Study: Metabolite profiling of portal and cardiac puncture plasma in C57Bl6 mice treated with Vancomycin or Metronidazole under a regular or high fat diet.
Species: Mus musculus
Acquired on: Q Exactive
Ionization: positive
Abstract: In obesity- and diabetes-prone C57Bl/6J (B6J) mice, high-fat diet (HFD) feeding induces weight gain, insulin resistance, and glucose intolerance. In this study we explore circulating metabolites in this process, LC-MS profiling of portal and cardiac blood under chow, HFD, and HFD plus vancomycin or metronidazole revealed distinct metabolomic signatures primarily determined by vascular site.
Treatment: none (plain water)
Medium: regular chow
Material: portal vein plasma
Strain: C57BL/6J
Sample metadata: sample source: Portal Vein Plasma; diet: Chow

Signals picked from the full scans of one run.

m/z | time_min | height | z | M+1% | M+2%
630.547 | 5.04 | 5.6e5 | 1 | 37 | -
481.278 | 5.04 | 5.3e5 | - | - | -
534.326 | 5.04 | 4.6e5 | - | - | -
538.278 | 5.04 | 2.4e5 | - | - | -
137.026 | 5.04 | 1.7e5 | - | - | -
81.025 | 5.05 | 7.8e5 | - | - | -
597.484 | 5.05 | 2.7e5 | 1 | 38 | -
517.299 | 5.05 | 1.9e5 | - | - | -
117.054 | 5.06 | 4.5e5 | - | - | -
551.392 | 5.06 | 3.1e5 | - | - | -
262.163 | 5.07 | 2.9e5 | - | - | -
71.049 | 5.07 | 2.1e5 | - | - | -
580.412 | 5.07 | 1.7e5 | - | - | -
601.515 | 5.08 | 1.5e6 | 1 | 41 | -
181.052 | 5.08 | 7.1e5 | - | - | -
660.465 | 5.08 | 2.0e5 | - | - | -
466.173 | 5.09 | 3.1e5 | - | - | -
474.324 | 5.09 | 2.4e5 | - | - | -
235.091 | 5.09 | 1.9e5 | - | - | -
195.122 | 5.09 | 1.9e6 | - | - | -
172.096 | 5.09 | 1.7e6 | 1 | 10 | -
158.026 | 5.09 | 1.6e6 | - | - | -
239.147 | 5.09 | 1.5e6 | - | - | -
256.174 | 5.09 | 6.8e5 | - | - | -
226.109 | 5.09 | 3.6e5 | - | - | -
631.445 | 5.09 | 2.9e5 | 2 | 78 | -
223.987 | 5.09 | 2.7e5 | - | - | -
136.061 | 5.09 | 2.3e5 | - | - | -
168.122 | 5.09 | 2.3e5 | - | - | -
151.096 | 5.10 | 8.8e5 | - | - | -
152.056 | 5.10 | 5.9e5 | - | - | -
220.080 | 5.10 | 1.9e5 | - | - | -
74.096 | 5.10 | 1.5e6 | - | - | -
577.514 | 5.10 | 4.7e5 | 1 | 44 | -
202.052 | 5.10 | 2.5e5 | - | - | -
212.102 | 5.10 | 1.7e5 | - | - | -
301.137 | 5.11 | 4.3e5 | - | - | -
602.425 | 5.11 | 4.1e5 | 2 | 68 | -
522.371 | 5.11 | 2.6e5 | 1 | 17 | -
226.127 | 5.11 | 2.4e5 | - | - | -
